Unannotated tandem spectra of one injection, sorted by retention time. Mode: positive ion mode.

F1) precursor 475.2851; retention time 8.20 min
mass_to_charge = [419.225,365.155,364.176,363.171,309.122,308.114,307.111,253.058,252.052,251.046,251.005,191.036,175.016,165.090,151.038]
height = [5,3,8,71,4,13,97,3,13,100,5,4,6,6,3]

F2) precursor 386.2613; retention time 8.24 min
mass_to_charge = [384.344,383.346,313.176,285.177,187.074,175.076,174.117,173.106,161.061,157.063,147.079,145.063,136.046,135.043,131.047]
height = [15,14,6,4,8,5,4,4,10,7,5,5,8,100,9]

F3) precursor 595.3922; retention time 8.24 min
mass_to_charge = [595.389,593.383,567.269,373.146,364.169,339.299,335.191,335.156,318.183,317.178,283.272,283.133,277.218,253.003,191.183,167.105]
height = [7,7,8,6,6,7,54,10,18,100,7,8,6,6,5,9]

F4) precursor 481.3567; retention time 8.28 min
mass_to_charge = [479.350,479.312,479.235,452.362,451.352,397.320,383.330,367.294,341.211,321.274,320.265,319.260,315.229,297.171,226.087,225.089,209.086,205.155,177.132,165.092,149.134,109.091]
height = [24,35,10,12,21,16,27,10,11,20,25,51,22,13,12,100,10,10,10,23,13,12]

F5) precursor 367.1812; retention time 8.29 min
mass_to_charge = [321.156,299.137,281.119,203.020,191.002,189.005,187.010,185.011,184.984,181.050,177.003,174.991,173.014,170.994,167.038,158.995,157.015,148.961,145.017,142.998,130.997,116.972]
height = [14,17,13,12,30,53,12,37,15,18,40,100,38,31,13,27,14,26,16,20,18,46]

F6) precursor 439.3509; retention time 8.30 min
mass_to_charge = [437.191,229.193,217.194,215.178,204.182,203.178,201.163,192.182,191.180,189.163,175.146,163.150,161.132,149.130,147.119,135.116,133.100,121.101,119.084,109.101,107.086,95.085]
height = [18,12,13,12,30,100,22,14,36,66,14,17,18,16,24,23,31,17,13,25,17,14]

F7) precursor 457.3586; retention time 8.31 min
mass_to_charge = [249.186,231.211,217.198,205.192,204.183,203.179,192.182,191.179,190.166,189.165,177.162,165.089,163.148,161.135,147.117,135.116,133.100,123.117,121.099,119.084,109.099,95.085]
height = [14,7,8,10,18,100,6,61,6,21,5,8,14,7,10,10,10,5,10,9,13,10]

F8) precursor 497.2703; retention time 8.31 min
mass_to_charge = [495.323,469.361,441.217,385.150,369.163,333.239,308.194,304.188,303.184,286.174,285.174,271.159,268.166,267.163,189.002,184.075,173.008,159.119,159.010,132.991,81.072]
height = [6,4,11,4,3,4,3,24,100,10,48,3,7,16,4,8,3,4,3,3,3]

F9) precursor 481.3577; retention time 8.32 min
mass_to_charge = [481.364,479.356,479.298,451.351,398.324,397.305,383.319,243.127,230.080,226.105,225.089,206.124,205.121,204.107,201.054,200.205,173.124,155.125,149.096,123.120]
height = [100,11,8,10,4,13,5,4,4,6,44,6,9,5,4,4,5,5,7,4]

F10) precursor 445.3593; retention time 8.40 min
mass_to_charge = [204.110,203.108,189.091,177.091,166.093,165.090,149.095,137.094]
height = [4,11,5,4,13,100,6,5]

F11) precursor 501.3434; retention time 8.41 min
mass_to_charge = [499.372,498.380,459.009,177.052,147.123]
height = [100,19,15,19,19]

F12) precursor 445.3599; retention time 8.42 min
mass_to_charge = [203.106,189.091,177.090,166.094,165.090,149.095,137.094]
height = [15,4,6,11,100,3,7]

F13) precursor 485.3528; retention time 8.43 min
mass_to_charge = [485.359,483.330,482.364,450.748,369.180,322.256,321.277,319.256,301.056,299.065,282.113,226.041,225.042,223.071,202.076,187.033,165.080,100.106]
height = [100,2,2,1,1,1,6,1,2,1,1,4,2,2,1,1,2,1]

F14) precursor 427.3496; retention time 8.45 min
mass_to_charge = [245.155,231.137,218.125,217.120,215.140,205.121,204.107,203.106,191.106,190.095,189.127,189.090,177.090,175.109,166.094,165.090,151.072,149.097,137.095,95.086,81.069]
height = [4,4,5,12,3,8,8,85,8,9,6,27,11,3,6,100,8,13,7,4,5]

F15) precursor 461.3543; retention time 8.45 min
mass_to_charge = [444.358,299.061,285.006,233.115,229.121,225.043,223.065,205.122,204.109,203.106,201.130,191.107,191.068,189.125,179.073,178.095,177.090,166.099,165.090,164.082,149.096,135.080]
height = [12,25,6,8,17,23,7,7,13,100,7,14,13,7,8,12,9,15,89,9,14,11]

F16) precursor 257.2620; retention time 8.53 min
mass_to_charge = [257.266,214.213,200.195,186.188,172.164,158.155,144.141,135.114,133.099,130.124,121.097,116.106,115.962,111.083,104.983,103.089,102.088,93.065,89.066,88.074,84.079]
height = [100,12,16,12,15,11,10,13,8,17,10,13,18,9,9,10,67,8,8,32,8]

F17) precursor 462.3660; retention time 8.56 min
mass_to_charge = [444.362,426.356,225.042,207.132,206.127,205.122,204.108,203.105,190.098,179.103,178.096,177.092,167.095,166.098,165.090,163.076,149.093,147.115,109.099,95.085]
height = [7,6,4,4,17,100,4,22,5,4,15,4,3,18,54,3,16,3,4,5]

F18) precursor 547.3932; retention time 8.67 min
mass_to_charge = [330.203,329.200,312.194,311.188,294.182,293.179]
height = [5,31,14,100,4,24]

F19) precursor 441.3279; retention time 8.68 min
mass_to_charge = [311.190,277.209,217.194,204.182,203.178,201.163,192.185,191.179,190.164,189.164,179.069,175.148,165.088,161.130,149.132,147.116,135.116,133.098,121.099,119.084,109.101,107.081]
height = [17,16,22,36,100,27,15,39,17,58,17,16,34,15,22,16,15,19,26,18,19,16]

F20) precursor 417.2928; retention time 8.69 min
mass_to_charge = [400.298,399.292,205.122,203.107,191.107,189.090,187.110,177.090,175.110,166.093,165.090,164.083,163.111,149.095,137.095,107.084]
height = [3,5,10,7,11,3,3,11,5,9,100,9,5,9,8,3]

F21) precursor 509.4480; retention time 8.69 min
mass_to_charge = [283.269,256.262,238.225,237.220,220.214,219.210,181.156,177.162,167.142,163.146,153.126,149.133,142.023,139.111,135.116,123.116,121.102,111.080,109.100,107.081,97.099,95.084]
height = [25,35,14,99,18,100,30,18,22,23,24,47,38,20,49,33,45,14,18,15,33,15]

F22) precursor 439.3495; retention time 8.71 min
mass_to_charge = [277.215,249.184,215.180,205.193,204.182,203.179,201.163,191.179,190.167,189.164,186.064,175.147,163.148,161.131,149.132,147.117,135.115,133.099,121.100,119.084,109.100,107.084]
height = [13,7,8,13,14,100,14,41,7,44,7,9,9,7,15,13,12,11,12,9,12,9]

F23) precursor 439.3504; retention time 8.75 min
mass_to_charge = [215.179,205.195,204.182,203.179,201.164,192.182,191.178,189.163,175.146,163.147,161.132,153.091,149.131,147.115,135.114,133.100,123.115,121.099,119.084,109.098,107.083,95.085]
height = [10,27,14,100,18,9,46,53,11,15,10,9,29,16,22,18,12,29,17,15,22,10]

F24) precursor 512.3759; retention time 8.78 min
mass_to_charge = [512.379,473.320,371.366,342.125,311.286,284.264,283.263,274.277,257.266,256.264,237.112,236.150,228.230,187.146,173.129,161.132,160.073,159.111,149.131,147.117,142.025,107.085]
height = [5,4,9,5,7,10,55,11,9,62,5,10,4,5,5,8,7,4,9,8,100,8]

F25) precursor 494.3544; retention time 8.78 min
mass_to_charge = [476.345,420.318,357.243,341.354,340.358,323.349,322.346,309.171,161.108,155.007,145.106,127.074,119.085,109.098,98.986]
height = [6,4,4,4,30,28,100,7,3,9,4,4,6,6,4]

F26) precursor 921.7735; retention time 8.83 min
mass_to_charge = [444.393,443.386,426.379,425.377,408.374,407.368,285.258,271.238,257.229,245.223,221.192,217.194,207.173,204.182,203.180,189.166,149.131,147.115,137.131,135.114,123.116,109.100]
height = [15,46,32,100,9,31,8,12,6,7,6,39,24,7,27,12,8,18,7,6,7,13]

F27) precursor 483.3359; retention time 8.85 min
mass_to_charge = [481.357,480.406,465.365,425.376,408.373,407.369,321.272,320.269,231.206,208.172,207.175,203.175,193.157,189.127,165.091,163.143,157.094,149.134,147.114,119.086,109.098,84.080]
height = [100,54,20,39,23,26,21,19,18,26,21,20,19,18,31,24,20,22,20,20,21,19]

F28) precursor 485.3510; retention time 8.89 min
mass_to_charge = [485.357,483.347,483.261,482.371,482.335,363.127,322.282,321.277,321.241,319.265,297.131,223.098,219.095,210.079,209.079,183.056,177.051,163.079,147.113,135.080,109.103]
height = [100,40,4,13,7,5,8,39,4,4,4,5,4,4,7,4,4,4,4,4,6]

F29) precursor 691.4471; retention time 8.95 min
mass_to_charge = [689.449,633.451,446.343,389.046,350.273,349.265,329.209,325.134,319.222,311.160,307.171,238.128,184.075,181.083,165.097,163.071,160.076,133.102]
height = [26,56,25,31,27,28,26,24,25,33,24,25,100,30,33,30,25,25]

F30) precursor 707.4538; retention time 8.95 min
mass_to_charge = [707.464,584.380,583.385,582.380,582.293,581.372,399.244,365.268,357.277,259.171,185.008,177.089,163.075,153.088,151.073]
height = [46,8,37,100,5,5,3,3,3,6,3,3,3,4,4]

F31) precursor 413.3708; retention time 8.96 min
mass_to_charge = [203.141,190.130,189.126,175.111,174.105,150.099,149.095,121.100]
height = [6,10,69,12,10,10,100,5]

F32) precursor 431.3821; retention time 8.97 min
mass_to_charge = [203.143,190.128,189.126,175.108,150.098,149.095,121.099]
height = [4,5,38,4,11,100,3]

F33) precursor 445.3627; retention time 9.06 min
mass_to_charge = [166.092,165.090,149.096,137.095]
height = [10,100,8,15]

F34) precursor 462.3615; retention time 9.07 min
mass_to_charge = [444.365,427.359,426.337,205.122,203.107,189.026,187.148,179.102,178.098,177.089,166.094,165.090,164.082,163.109,149.134,149.094,121.101,119.085,109.100,107.084,95.084]
height = [7,3,4,12,7,3,3,3,5,9,13,100,17,4,3,16,6,5,4,5,4]

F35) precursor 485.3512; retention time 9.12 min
mass_to_charge = [485.358,483.382,483.344,322.280,321.275]
height = [96,6,9,25,100]

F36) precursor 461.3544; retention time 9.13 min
mass_to_charge = [444.357,426.349,219.139,206.126,205.122,203.108,191.106,177.089,175.113,166.093,165.090,164.083,163.110,149.094,137.096,109.099,95.085]
height = [10,3,4,4,22,3,9,11,4,10,100,15,7,11,4,5,4]

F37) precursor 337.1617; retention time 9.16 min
mass_to_charge = [211.025,203.022,201.008,199.003,191.001,189.005,185.011,183.030,177.019,176.989,174.989,170.995,169.016,166.999,161.008,157.014,154.998,153.021,145.015,142.999,140.985,130.999]
height = [28,38,23,29,36,100,62,33,25,26,91,60,27,27,31,64,32,25,28,37,48,38]

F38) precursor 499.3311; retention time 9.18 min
mass_to_charge = [497.351,497.276,483.348,482.332,481.327,322.282,284.250,283.242,235.088,225.080,221.113,201.166,201.003,195.099,189.169,184.073,175.148,159.118,137.061,135.118,133.100,109.101]
height = [61,73,72,71,72,52,49,50,43,47,47,100,41,79,63,94,62,43,46,46,58,48]

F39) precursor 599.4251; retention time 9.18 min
mass_to_charge = [355.212,338.207,337.205,320.198,319.195,221.152,165.090]
height = [5,16,100,8,43,5,3]

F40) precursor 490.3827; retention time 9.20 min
mass_to_charge = [490.389,487.342,472.322,446.360,428.349,400.354,224.086,216.139,213.167,206.082,203.151,192.045,189.164,171.123,165.071,161.133,136.122,136.073,135.117,134.060,133.100,119.086]
height = [100,2,3,3,10,3,4,2,2,9,2,5,4,2,3,2,3,4,2,4,2,3]

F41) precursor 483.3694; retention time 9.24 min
mass_to_charge = [481.364,466.331,451.350,399.321,395.295,335.251,335.195,321.266,319.252,314.296,293.173,251.125,215.182,193.051,181.078,145.096,139.079,137.056,97.102]
height = [100,12,10,11,8,10,8,13,13,8,9,12,8,8,14,8,9,20,14]

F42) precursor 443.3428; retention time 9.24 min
mass_to_charge = [339.221,188.068,165.088,159.093,150.099,149.095,121.100]
height = [5,20,9,5,11,100,5]

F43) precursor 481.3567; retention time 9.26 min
mass_to_charge = [479.343,452.351,451.351,321.271,282.052,237.113,219.204,189.090,165.060,149.092,147.118]
height = [30,28,69,39,19,20,18,18,21,100,19]

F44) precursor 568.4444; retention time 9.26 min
mass_to_charge = [394.367,370.366,369.352,368.353,368.283,312.292,311.294,311.261,297.143,285.299,284.299,284.202,223.097,221.079,173.118,161.057,124.117,123.113,123.073,105.067,102.086,79.055]
height = [6,5,34,100,5,11,31,4,4,5,6,5,4,4,6,4,4,13,4,4,8,5]

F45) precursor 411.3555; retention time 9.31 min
mass_to_charge = [229.194,215.179,203.179,201.163,191.179,189.162,177.163,175.147,173.132,163.150,161.132,159.116,149.131,147.116,145.101,135.115,133.100,123.115,121.101,119.085,109.100,107.084]
height = [37,38,98,40,62,59,57,100,34,32,67,32,67,53,41,45,58,29,54,37,75,42]

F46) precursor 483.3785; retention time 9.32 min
mass_to_charge = [483.381,481.360,480.343,453.362,452.363,451.349,331.188,321.276,209.081,203.071,197.133,197.080,193.082,126.065,111.047,105.070,93.071,91.032,83.084]
height = [100,18,3,6,4,5,3,6,4,3,4,3,3,3,3,3,4,3,3]

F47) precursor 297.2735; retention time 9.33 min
mass_to_charge = [265.249,247.243,209.190,191.181,177.163,163.148,149.132,139.110,135.116,125.095,123.115,121.100,111.116,111.080,109.100,107.084,97.100,97.063,95.084,93.068,91.052,81.068]
height = [17,25,10,11,15,17,40,10,100,16,14,75,21,26,42,77,23,23,57,53,14,13]

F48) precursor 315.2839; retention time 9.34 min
mass_to_charge = [265.252,247.242,243.210,223.202,205.191,191.179,177.162,167.149,163.146,149.132,139.111,135.115,125.095,121.099,111.078,109.100,107.085,97.064,95.084,93.069,91.053,81.069]
height = [25,37,13,12,12,19,18,14,26,64,16,77,32,100,18,42,56,26,52,57,20,16]

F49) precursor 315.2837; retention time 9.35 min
mass_to_charge = [265.249,247.242,191.175,177.164,165.163,163.149,149.132,139.110,136.120,135.115,125.093,123.118,121.100,111.114,111.077,109.100,107.084,97.099,97.065,95.084,93.069,91.052]
height = [24,38,11,18,12,21,65,21,16,100,23,12,92,21,29,54,100,30,27,35,53,22]

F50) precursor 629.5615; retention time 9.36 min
mass_to_charge = [298.282,297.278,266.256,265.252,248.246,247.242,195.174,191.179,181.158,177.163,167.141,165.162,163.148,153.127,151.148,149.131,139.110,135.115,121.100,111.116,109.100,97.100]
height = [21,100,16,90,13,81,5,8,6,10,7,4,10,7,4,15,7,17,9,5,6,5]

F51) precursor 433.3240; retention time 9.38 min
mass_to_charge = [237.196,203.141,192.112,191.106,178.088,177.089,176.115,175.110,174.097,169.110,163.110,163.074,151.077,149.097,141.959,139.070,138.061,137.059,136.073,136.050,98.033]
height = [7,7,11,50,24,100,6,8,8,6,5,22,7,18,6,6,17,84,5,8,6]

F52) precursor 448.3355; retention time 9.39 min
mass_to_charge = [432.348,329.069,256.980,184.958,183.084,182.080,166.057,165.092,165.053,147.042,143.973,137.073,136.075,123.043,119.047,107.050,98.065]
height = [7,6,5,5,10,39,10,7,100,9,5,13,89,12,22,6,5]

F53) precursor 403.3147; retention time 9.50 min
mass_to_charge = [393.969,375.957,319.990,319.195,289.938,287.940,281.116,271.930,247.930,205.120,204.974,177.942,166.092,165.091,164.079,163.117,149.986,149.096,137.095,133.970,117.959,115.961]
height = [6,8,7,8,6,7,6,6,11,6,6,6,12,100,8,7,6,6,28,8,26,9]

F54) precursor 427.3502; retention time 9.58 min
mass_to_charge = [409.342,229.199,215.178,203.179,202.167,201.163,189.163,187.148,177.162,175.148,173.132,163.145,161.131,159.115,151.076,149.132,147.114,135.114,133.101,121.099,119.083,107.082]
height = [30,21,59,35,27,100,76,18,27,30,25,25,24,15,21,15,24,21,31,22,27,25]

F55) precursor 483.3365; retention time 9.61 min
mass_to_charge = [481.361,481.239,466.334,465.335,351.219,335.261,321.278,277.183,255.231,223.097,207.097,185.049,184.074,171.083,149.099,142.103,123.038,121.096,119.087,109.093,95.079]
height = [79,19,38,100,28,31,19,20,24,18,20,17,21,20,19,19,20,18,33,21,18]

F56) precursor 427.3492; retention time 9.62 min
mass_to_charge = [233.153,219.138,217.120,215.178,205.122,204.115,203.106,201.162,201.127,191.106,189.164,189.128,177.091,175.112,173.133,166.094,165.090,163.111,151.074,149.094,137.095,133.101]
height = [4,5,6,5,18,4,10,4,4,24,4,5,14,7,4,13,100,8,6,18,9,4]

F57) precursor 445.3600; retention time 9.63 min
mass_to_charge = [427.357,231.138,219.137,217.121,206.123,205.121,203.141,203.107,191.105,189.128,189.088,187.113,179.106,177.126,177.090,175.112,166.093,165.090,163.110,151.074,150.099,149.094]
height = [7,8,6,8,5,28,5,14,20,5,7,5,4,7,20,9,12,100,9,11,9,53]

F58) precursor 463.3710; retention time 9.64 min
mass_to_charge = [428.361,427.356,233.151,231.137,219.138,217.122,206.124,205.121,203.142,203.106,201.127,191.106,189.127,189.091,187.111,177.089,175.110,166.094,165.090,163.111,149.095,137.097]
height = [3,13,3,8,10,5,4,27,5,14,4,17,5,4,3,14,7,13,100,10,15,3]

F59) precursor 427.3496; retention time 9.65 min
mass_to_charge = [231.136,219.136,205.121,204.112,203.106,201.128,191.105,189.127,189.089,187.111,177.091,175.111,166.094,165.090,163.111,149.095,137.095,135.079]
height = [3,6,19,3,11,4,18,4,6,3,18,7,12,100,10,15,7,3]

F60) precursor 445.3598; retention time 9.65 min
mass_to_charge = [427.359,231.137,219.136,217.122,206.125,205.121,203.142,203.105,201.127,191.106,189.126,189.088,187.110,177.127,177.090,175.110,166.094,165.090,163.111,159.116,149.095,137.095]
height = [5,10,9,4,4,26,7,14,4,19,5,7,5,3,18,6,10,100,8,3,19,6]

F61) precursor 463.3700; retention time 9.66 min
mass_to_charge = [428.361,427.356,233.152,231.137,219.138,217.122,206.125,205.122,203.142,203.106,201.126,191.105,189.126,189.090,187.112,177.090,175.111,166.094,165.090,163.110,149.095,137.095]
height = [4,13,4,7,7,4,4,24,5,13,3,16,4,5,3,16,5,11,100,9,12,4]

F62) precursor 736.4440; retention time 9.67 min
mass_to_charge = [485.364,428.362,310.090,309.095,308.090,291.068,290.080,245.058,233.058,189.033,180.050,179.048,166.094,165.090,162.021]
height = [3,5,5,16,100,4,3,4,27,3,7,92,5,59,21]

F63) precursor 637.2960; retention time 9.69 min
mass_to_charge = [635.436,634.473,584.252,583.252,582.240,581.246,527.190,526.190,526.107,525.180,469.114,394.075,393.084,338.029,337.024,336.959,335.262,324.196,191.146,189.167,177.056,161.134]
height = [5,5,6,8,46,100,6,15,6,63,9,8,53,9,48,5,5,5,6,7,7,8]

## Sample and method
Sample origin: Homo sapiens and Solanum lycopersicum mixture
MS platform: maXis
Study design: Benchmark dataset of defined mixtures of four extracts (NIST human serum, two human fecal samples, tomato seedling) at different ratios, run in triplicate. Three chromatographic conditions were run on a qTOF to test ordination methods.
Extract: 70/30 methanol/water, SPE Oasis HLB
Material: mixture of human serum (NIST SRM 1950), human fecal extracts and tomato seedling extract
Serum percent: 25
Dataset: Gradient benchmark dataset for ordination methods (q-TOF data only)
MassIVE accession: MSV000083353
